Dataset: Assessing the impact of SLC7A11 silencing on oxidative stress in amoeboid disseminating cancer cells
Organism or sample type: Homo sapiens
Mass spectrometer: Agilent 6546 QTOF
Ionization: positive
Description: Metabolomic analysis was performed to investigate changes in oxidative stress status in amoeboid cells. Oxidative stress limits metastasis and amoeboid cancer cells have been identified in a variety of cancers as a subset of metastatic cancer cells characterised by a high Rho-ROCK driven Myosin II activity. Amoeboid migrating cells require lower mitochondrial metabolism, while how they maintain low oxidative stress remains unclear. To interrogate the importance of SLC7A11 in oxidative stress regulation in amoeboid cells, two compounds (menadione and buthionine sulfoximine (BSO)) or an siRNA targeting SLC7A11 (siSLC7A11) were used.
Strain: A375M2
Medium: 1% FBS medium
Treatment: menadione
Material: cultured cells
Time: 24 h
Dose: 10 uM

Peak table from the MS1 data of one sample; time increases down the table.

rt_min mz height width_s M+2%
13.39 390.876 7.1e3 83 -
13.41 246.054 3.2e4 6 -
13.41 290.113 1.1e4 6 -
13.41 368.235 8.7e3 4 -
13.44 269.132 3.3e4 9 -
13.44 409.132 7.9e3 5 -
13.46 190.083 1.9e4 6 -
13.46 315.172 7.1e3 11 -
13.47 633.327 1.9e4 4 -
13.47 306.177 1.7e4 6 -
13.47 344.132 1.0e4 6 -
13.52 389.090 9.7e3 8 -
13.54 524.240 1.4e4 6 -
13.54 363.127 6.6e3 4 -
13.56 471.300 3.2e4 5 -
13.56 160.040 1.1e4 7 -
13.56 387.146 9.6e3 4 -
13.57 176.068 1.0e4 5 -
13.57 198.050 5.5e3 5 -
13.59 235.071 1.8e4 5 -
13.59 155.079 1.3e4 7 -
13.59 443.183 1.2e4 6 -
13.59 273.081 8.8e3 6 -
13.59 257.053 8.1e3 5 -
13.59 274.088 6.7e3 5 -
13.59 223.068 6.3e3 5 -
13.61 126.053 8.1e3 16 -
13.62 320.156 1.2e4 7 -
13.62 882.282 9.5e3 4 -
13.66 773.264 2.2e4 5 -
13.66 376.145 1.1e4 6 -
13.66 460.097 8.4e3 5 -
13.66 207.549 6.5e3 4 -
13.66 364.167 6.2e3 4 -
13.66 414.101 5.9e3 5 -
13.67 461.265 6.0e3 26 -
13.71 333.246 3.5e4 6 -
13.71 176.968 9.5e3 161 -
13.72 118.919 2.9e4 162 -
13.74 197.125 1.1e4 7 -
13.79 427.274 9.3e3 5 -
13.81 266.169 2.6e4 5 -
13.81 298.866 1.0e4 92 -
13.84 246.055 6.7e3 6 -
13.89 412.856 5.5e3 99 -
13.91 472.217 9.9e3 12 -
13.92 471.177 2.7e4 6 -
13.92 393.082 8.3e3 5 -
13.92 1208.444 8.1e3 5 -
13.92 476.139 7.4e3 13 -
13.92 1410.006 6.4e3 8 -
13.92 1212.004 5.8e3 10 -
13.92 1410.180 5.7e3 7 -
13.92 1211.871 5.7e3 9 -
13.94 1208.587 1.3e4 6 -
13.94 1208.736 9.6e3 7 -
13.94 1209.011 8.0e3 6 -
13.94 1208.871 7.8e3 6 -
13.94 1409.856 6.0e3 8 -
13.94 1209.026 5.6e3 4 -
13.96 397.148 6.5e3 5 -
13.96 1211.574 5.8e3 5 -
13.97 341.153 7.5e3 13 -
13.97 1409.837 5.7e3 6 -
13.97 218.886 5.5e3 100 -
13.99 420.204 1.2e4 6 -
14.01 186.219 1.2e4 6 -
14.01 181.094 6.8e3 7 -
14.01 229.097 5.5e3 7 -
14.02 311.099 2.3e4 6 -
14.06 453.182 1.5e4 6 -
14.06 263.122 7.2e3 7 -
14.06 475.318 5.8e3 87 -
14.11 116.939 1.0e4 172 -
14.11 117.929 5.8e3 122 -
14.16 236.897 1.7e4 187 -
14.16 447.287 1.2e4 16 -
14.16 487.178 6.4e3 6 -
14.17 451.188 8.4e3 5 -
14.19 289.137 1.1e4 8 -
14.26 518.315 2.2e4 59 -
14.29 514.294 1.0e4 5 -
14.29 402.124 6.4e3 5 -
14.29 825.221 5.7e3 4 -
14.31 453.374 3.5e4 6 -
14.31 453.182 9.9e3 6 -
14.31 475.356 8.7e3 6 -
14.31 267.116 7.2e3 6 -
14.32 496.334 2.6e4 60 -
14.34 360.270 1.1e4 5 -
14.36 519.317 8.8e3 46 -
14.36 589.446 7.8e3 12 -
14.39 348.183 5.7e3 5 -
14.41 467.390 1.2e4 6 -
14.41 497.337 8.5e3 59 -
14.42 235.128 5.5e3 12 -
14.44 611.428 1.5e4 14 -
14.44 366.138 1.5e4 6 -
14.44 393.111 1.1e4 6 -
14.46 323.591 3.2e4 6 -
14.46 643.264 2.4e4 5 -
14.46 645.210 2.0e4 5 -
14.46 840.145 1.7e4 7 -
14.46 449.093 1.7e4 6 -
14.46 694.211 1.4e4 7 30
14.46 324.607 9.9e3 5 -
14.46 846.160 9.5e3 6 -
14.46 778.175 8.5e3 7 -
14.46 670.199 7.0e3 5 -
14.46 862.127 6.9e3 7 -
14.46 336.115 6.9e3 7 -
14.46 637.220 6.8e3 4 -
14.46 1289.420 6.7e3 4 -
14.46 337.116 6.6e3 6 -
14.46 397.119 5.5e3 4 -
14.47 481.166 1.9e4 7 -
14.47 336.174 1.4e4 6 -
14.47 716.206 1.3e4 7 -
14.47 315.601 1.1e4 7 -
14.47 522.166 8.4e3 5 -
14.47 685.285 7.5e3 5 -
14.47 824.174 7.2e3 7 -
14.47 356.119 6.0e3 5 -
14.49 453.182 1.4e4 6 -
14.51 197.126 2.5e4 7 -
14.51 337.194 8.2e3 7 -
14.51 469.156 8.2e3 6 -
14.51 279.128 7.9e3 6 -
14.51 281.096 7.8e3 7 -
14.51 607.312 5.8e3 6 -
14.54 369.105 1.5e4 15 -
14.56 226.250 9.6e3 5 -
14.56 299.107 8.9e3 7 -
14.56 183.110 8.0e3 4 -
14.59 501.191 9.1e3 6 -
14.61 373.215 5.7e3 7 -
14.62 213.144 6.7e3 6 -
14.62 491.125 6.7e3 4 -
14.64 572.408 7.8e3 7 -
14.66 453.182 1.0e4 7 -
14.66 469.156 8.6e3 6 -
14.66 426.364 5.6e3 4 -
14.67 212.116 1.1e4 6 -
14.67 263.201 5.6e3 5 -
14.69 246.055 5.7e3 6 -
14.71 147.079 3.2e4 6 -
14.71 119.084 1.4e4 6 -
14.72 191.104 1.2e4 6 -
14.72 477.159 1.1e4 6 -
14.72 142.157 5.5e3 5 -
14.74 172.167 7.1e3 5 -
14.74 258.879 6.5e3 100 -
14.77 345.083 2.7e4 10 -
14.77 469.177 2.1e4 6 -
14.77 626.239 7.9e3 6 -
14.77 365.189 7.4e3 11 -
14.79 557.214 8.0e3 6 -
14.79 198.938 7.9e3 184 -
14.81 271.271 1.2e4 7 -
14.82 271.162 1.0e4 6 -
14.84 296.253 9.5e3 5 -
14.86 453.205 3.3e4 6 -
14.86 285.287 8.4e3 6 -
14.87 313.353 1.3e4 9 -
14.87 555.200 1.2e4 6 -
14.87 240.229 9.6e3 5 -
14.89 338.338 2.4e4 9 -
14.89 377.346 1.9e4 7 -
14.89 567.273 1.3e4 6 -
14.89 301.281 1.1e4 7 -
14.91 236.139 5.6e3 5 -
14.92 340.279 2.8e4 6 -
14.92 318.296 2.5e4 6 21
14.92 435.205 1.4e4 6 -
14.92 877.531 9.2e3 6 -
14.92 230.245 8.8e3 8 -
14.92 295.065 8.1e3 7 -
14.94 501.192 1.6e4 6 -
14.94 218.151 6.3e3 6 -
14.94 325.123 6.0e3 5 -
14.94 475.288 5.9e3 5 -
14.96 1023.359 3.5e4 5 22
14.96 1037.574 1.1e4 7 -
14.96 913.446 9.6e3 8 -
14.96 240.133 8.8e3 5 -
14.96 565.183 7.7e3 6 -
14.99 453.183 8.4e3 6 -
15.01 384.304 1.1e4 9 -
15.01 362.323 9.9e3 6 -
15.01 395.163 7.2e3 15 -
15.04 391.124 7.1e3 6 -
15.04 773.266 6.6e3 6 -
15.04 186.219 6.2e3 5 -
15.06 249.218 2.9e4 14 -
15.06 326.312 8.8e3 6 -
15.06 323.143 6.6e3 14 -
15.07 331.246 2.4e4 5 -
15.09 501.192 1.8e4 10 -
15.09 270.073 8.0e3 10 -
15.09 585.143 7.8e3 9 -
